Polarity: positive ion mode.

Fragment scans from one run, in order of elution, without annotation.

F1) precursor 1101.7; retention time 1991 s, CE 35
mzs: [339.2,485.3,486.3,504.3,598.3,607.3,647.3,665.3,891.4,892.3,970.5,988.5,1043.3,1083.6]
intensities: [5,18,7,4,4,8,31,100,5,7,5,5,21,30]

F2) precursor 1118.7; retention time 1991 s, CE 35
mzs: [654.3,721.4,725.2,794.6,859.6,877.5,956.4,998.6]
intensities: [32,9,22,100,22,9,73,14]

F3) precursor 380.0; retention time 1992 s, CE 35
mzs: [311.9]
intensities: [100]

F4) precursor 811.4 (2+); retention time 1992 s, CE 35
mzs: [666.4,680.1,680.9,722.7,736.7,737.5,787.9,788.7,793.4,801.8,1065.5,1164.6,1165.6,1222.6]
intensities: [7,51,14,12,100,30,7,20,9,5,7,12,19,8]

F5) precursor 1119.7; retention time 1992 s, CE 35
mzs: [494.9,570.2,664.4,745.9,789.2,796.6,837.9,892.6,957.0,1101.8]
intensities: [23,39,77,62,54,64,100,32,78,100]

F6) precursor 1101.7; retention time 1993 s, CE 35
mzs: [339.2,485.3,486.3,504.3,514.2,598.4,607.3,632.2,647.2,665.3,891.4,892.4,1043.4,1083.7]
intensities: [5,18,7,4,4,4,9,4,31,100,6,7,12,25]

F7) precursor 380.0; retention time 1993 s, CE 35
mzs: [311.9]
intensities: [100]

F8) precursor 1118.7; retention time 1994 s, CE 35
mzs: [529.5,606.7,729.3,834.4,910.6,938.7,956.4,1061.6,1082.3]
intensities: [42,89,54,57,80,85,100,81,38]

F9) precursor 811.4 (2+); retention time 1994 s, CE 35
mzs: [666.2,680.1,681.0,722.7,727.7,736.6,737.5,788.2,793.5,801.7,1065.4,1164.6,1165.6,1221.6]
intensities: [16,52,12,12,6,100,24,19,8,6,6,16,11,6]

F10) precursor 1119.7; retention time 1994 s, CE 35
mzs: [623.5,665.4,768.5,787.6,957.7,988.5,1075.5,1101.3,1102.4]
intensities: [50,44,20,14,87,10,100,35,49]

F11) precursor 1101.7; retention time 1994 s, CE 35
mzs: [339.2,485.3,486.2,504.2,607.2,647.4,665.3,891.4,892.4,970.5,988.5,1043.5,1073.5,1083.7]
intensities: [7,19,8,4,8,33,100,9,8,4,5,17,4,29]

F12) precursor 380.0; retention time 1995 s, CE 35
mzs: [312.0]
intensities: [100]

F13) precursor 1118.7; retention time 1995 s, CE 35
mzs: [517.2,606.5,668.5,671.8,682.0,909.3,956.1,1091.6,1102.9]
intensities: [65,95,31,40,45,100,88,90,32]

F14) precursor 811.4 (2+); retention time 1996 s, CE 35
mzs: [666.1,679.8,680.5,722.4,723.1,736.6,737.5,788.2,793.2,794.1,1065.5,1164.5,1165.5,1221.6]
intensities: [17,24,33,7,13,100,25,16,8,7,6,12,11,7]

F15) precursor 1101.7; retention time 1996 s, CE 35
mzs: [339.2,485.3,486.3,504.2,514.3,607.3,647.4,665.3,891.4,892.3,970.5,1043.4,1083.6]
intensities: [6,15,7,3,3,11,28,100,6,5,5,17,33]

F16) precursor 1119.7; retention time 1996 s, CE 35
mzs: [673.2,706.5,956.2,1021.5,1061.7,1075.7]
intensities: [100,64,31,66,38,40]

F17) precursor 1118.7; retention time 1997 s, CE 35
mzs: [486.5,682.4,794.3,798.4,874.6,956.5,1060.6,1087.3,1100.5]
intensities: [39,13,100,12,64,69,24,19,48]

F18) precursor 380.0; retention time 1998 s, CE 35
mzs: [311.9]
intensities: [100]

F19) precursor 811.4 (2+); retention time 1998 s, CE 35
mzs: [666.2,680.1,680.9,722.7,736.7,737.5,788.2,793.5,1065.5,1066.5,1164.6,1165.6,1166.5,1222.6]
intensities: [13,51,10,17,100,25,18,8,7,6,14,12,5,6]

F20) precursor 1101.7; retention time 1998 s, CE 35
mzs: [339.2,485.4,486.4,504.3,607.3,632.2,647.3,665.2,859.4,891.4,892.4,970.4,1043.3,1083.6]
intensities: [5,22,8,3,9,3,29,100,3,7,7,5,15,32]

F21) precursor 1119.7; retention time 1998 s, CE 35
mzs: [745.4,794.7,821.1,934.8,1006.8,1013.7,1058.5,1074.6,1091.8]
intensities: [31,29,35,11,33,90,100,15,82]

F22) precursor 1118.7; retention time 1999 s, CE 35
mzs: [520.1,574.7,596.2,647.2,701.7,774.5,776.8,795.8,809.5,876.5,890.3,932.5,956.3,996.8]
intensities: [64,41,68,55,94,91,41,80,23,47,30,100,83,95]

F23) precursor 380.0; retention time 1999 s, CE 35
mzs: [312.0]
intensities: [100]

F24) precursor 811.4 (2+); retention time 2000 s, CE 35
mzs: [666.2,680.2,681.1,722.7,736.9,737.9,788.4,793.2,793.9,1065.6,1066.5,1164.5,1165.5,1222.7]
intensities: [10,42,7,9,100,5,11,6,5,6,5,8,13,5]

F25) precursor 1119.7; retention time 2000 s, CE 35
mzs: [584.0,810.8,906.2,939.3,957.5,1020.6,1101.9]
intensities: [85,100,31,94,71,47,22]

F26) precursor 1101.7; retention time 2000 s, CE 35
mzs: [339.1,485.3,486.3,504.3,607.3,647.3,665.3,891.4,892.4,970.5,988.4,1043.5,1083.5]
intensities: [5,19,9,4,9,32,100,6,5,6,5,19,33]

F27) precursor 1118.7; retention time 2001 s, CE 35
mzs: [482.9,956.4,957.6,1100.7]
intensities: [10,100,32,14]

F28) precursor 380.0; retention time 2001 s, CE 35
mzs: [312.0]
intensities: [100]

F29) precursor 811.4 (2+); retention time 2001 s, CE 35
mzs: [666.1,679.8,680.5,722.6,736.6,737.5,788.2,793.2,793.9,1065.5,1164.5,1165.6,1221.6,1222.6]
intensities: [13,22,33,12,100,20,18,7,5,7,15,10,6,5]

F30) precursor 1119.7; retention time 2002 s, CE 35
mzs: [559.2,631.3,759.5,792.3,795.3,910.7,957.3,972.0,985.5,991.3,1003.9,1029.2,1061.6,1083.4]
intensities: [27,22,13,36,100,15,89,13,28,55,11,74,38,48]
